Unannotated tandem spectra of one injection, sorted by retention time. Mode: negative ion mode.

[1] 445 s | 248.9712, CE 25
{"mz": [112.984, 136.908, 180.910, 180.971, 227.926, 248.971],
 "int": [569, 17, 127, 13, 18, 999]}

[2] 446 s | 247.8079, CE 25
{"mz": [110.704, 199.546, 247.808],
 "int": [28, 30, 999]}

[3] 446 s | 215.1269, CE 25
{"mz": [214.958, 215.008, 215.047, 215.056, 215.126],
 "int": [6, 999, 7, 8, 6]}

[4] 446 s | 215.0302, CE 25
{"mz": [214.958, 215.008, 215.047, 215.056, 215.126],
 "int": [8, 999, 7, 6, 6]}

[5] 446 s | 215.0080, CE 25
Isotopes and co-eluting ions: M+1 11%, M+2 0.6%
{"mz": [214.959, 214.969, 215.008, 215.047, 215.056, 215.127],
 "int": [8, 5, 999, 6, 5, 5]}

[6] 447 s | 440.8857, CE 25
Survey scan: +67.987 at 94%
{"mz": [75.901, 110.062, 141.068, 158.977, 174.954, 229.922, 304.912],
 "int": [88, 77, 79, 99, 962, 88, 999]}

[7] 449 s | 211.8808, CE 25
{"mz": [110.939, 126.903, 211.881],
 "int": [24, 999, 211]}

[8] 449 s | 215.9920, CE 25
{"mz": [144.007, 215.992],
 "int": [24, 999]}

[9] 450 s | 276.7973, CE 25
{"mz": [126.903, 174.954, 276.797],
 "int": [385, 39, 999]}

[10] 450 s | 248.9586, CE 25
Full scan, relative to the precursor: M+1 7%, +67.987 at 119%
{"mz": [112.984, 180.910],
 "int": [999, 237]}

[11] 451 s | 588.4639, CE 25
{"mz": [87.017, 126.903, 147.113, 306.175, 588.463],
 "int": [12, 46, 12, 15, 999]}

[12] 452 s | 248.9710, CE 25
{"mz": [112.984, 136.908, 180.910, 180.971, 248.971],
 "int": [669, 16, 159, 15, 999]}

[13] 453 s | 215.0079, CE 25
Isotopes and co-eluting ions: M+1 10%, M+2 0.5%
{"mz": [214.959, 214.969, 215.008, 215.047, 215.057, 215.126],
 "int": [7, 5, 999, 5, 7, 7]}

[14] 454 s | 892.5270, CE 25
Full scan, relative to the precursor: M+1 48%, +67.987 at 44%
{"mz": [112.984, 174.955, 196.934, 266.230, 278.311, 591.025, 686.967],
 "int": [999, 75, 64, 65, 64, 81, 72]}

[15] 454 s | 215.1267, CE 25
{"mz": [214.959, 215.008, 215.047, 215.057, 215.126],
 "int": [8, 999, 6, 6, 6]}

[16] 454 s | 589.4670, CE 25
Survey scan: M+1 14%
{"mz": [112.984, 119.054, 126.902, 180.972, 230.971, 248.959, 316.887, 384.871, 398.343, 589.467],
 "int": [101, 23, 25, 34, 26, 44, 27, 22, 23, 999]}

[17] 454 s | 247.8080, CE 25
{"mz": [141.908, 166.054, 174.084, 180.031, 223.851, 226.276, 237.935, 247.808],
 "int": [25, 28, 41, 40, 23, 27, 26, 999]}

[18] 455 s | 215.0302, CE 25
{"mz": [214.959, 215.008, 215.047, 215.057, 215.126],
 "int": [7, 999, 6, 7, 6]}

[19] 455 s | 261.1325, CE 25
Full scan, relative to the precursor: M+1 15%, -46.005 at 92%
{"mz": [125.095, 126.903, 144.901, 187.096, 214.924, 226.987, 227.014, 261.133],
 "int": [446, 123, 67, 999, 111, 81, 128, 452]}

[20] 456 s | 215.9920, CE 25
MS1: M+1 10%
{"mz": [144.007, 215.992],
 "int": [23, 999]}

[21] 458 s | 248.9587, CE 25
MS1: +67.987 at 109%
{"mz": [112.984, 136.908, 180.910],
 "int": [999, 26, 212]}

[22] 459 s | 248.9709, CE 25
{"mz": [112.984, 136.908, 180.911, 248.971],
 "int": [623, 15, 138, 999]}

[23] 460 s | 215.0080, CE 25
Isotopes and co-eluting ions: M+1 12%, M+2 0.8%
{"mz": [214.958, 215.008, 215.047, 215.056],
 "int": [7, 999, 6, 7]}

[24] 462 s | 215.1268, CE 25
{"mz": [214.959, 215.008, 215.047, 215.056, 215.126],
 "int": [9, 999, 6, 6, 7]}

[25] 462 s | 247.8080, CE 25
{"mz": [180.031, 247.808],
 "int": [35, 999]}

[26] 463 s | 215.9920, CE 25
{"mz": [144.007, 215.992],
 "int": [22, 999]}

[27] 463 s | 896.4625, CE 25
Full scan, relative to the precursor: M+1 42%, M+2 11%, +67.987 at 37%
{"mz": [152.994, 205.982, 255.231, 327.230, 391.223, 518.244, 741.447, 811.374, 828.474, 896.467],
 "int": [158, 73, 334, 97, 339, 271, 173, 60, 999, 232]}

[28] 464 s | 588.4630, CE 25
{"mz": [110.936, 125.167, 126.903, 317.166, 588.464],
 "int": [31, 26, 119, 26, 999]}

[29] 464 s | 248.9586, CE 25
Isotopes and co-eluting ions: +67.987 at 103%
{"mz": [112.984, 180.910],
 "int": [999, 222]}

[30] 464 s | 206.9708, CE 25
{"mz": [118.991, 121.028, 138.999, 161.044, 162.981, 163.074, 164.894, 206.971],
 "int": [158, 46, 21, 117, 999, 21, 32, 479]}

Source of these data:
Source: Mus musculus
MS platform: Thermo Q Exactive Plus Orbitrap
Study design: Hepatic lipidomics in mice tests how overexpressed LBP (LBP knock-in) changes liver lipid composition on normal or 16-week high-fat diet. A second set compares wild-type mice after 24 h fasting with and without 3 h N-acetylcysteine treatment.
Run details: time: 16 weeks; material: liver; genotype: wild type; method: negative mode, reversed phase C18; treatment: normal diet
Title: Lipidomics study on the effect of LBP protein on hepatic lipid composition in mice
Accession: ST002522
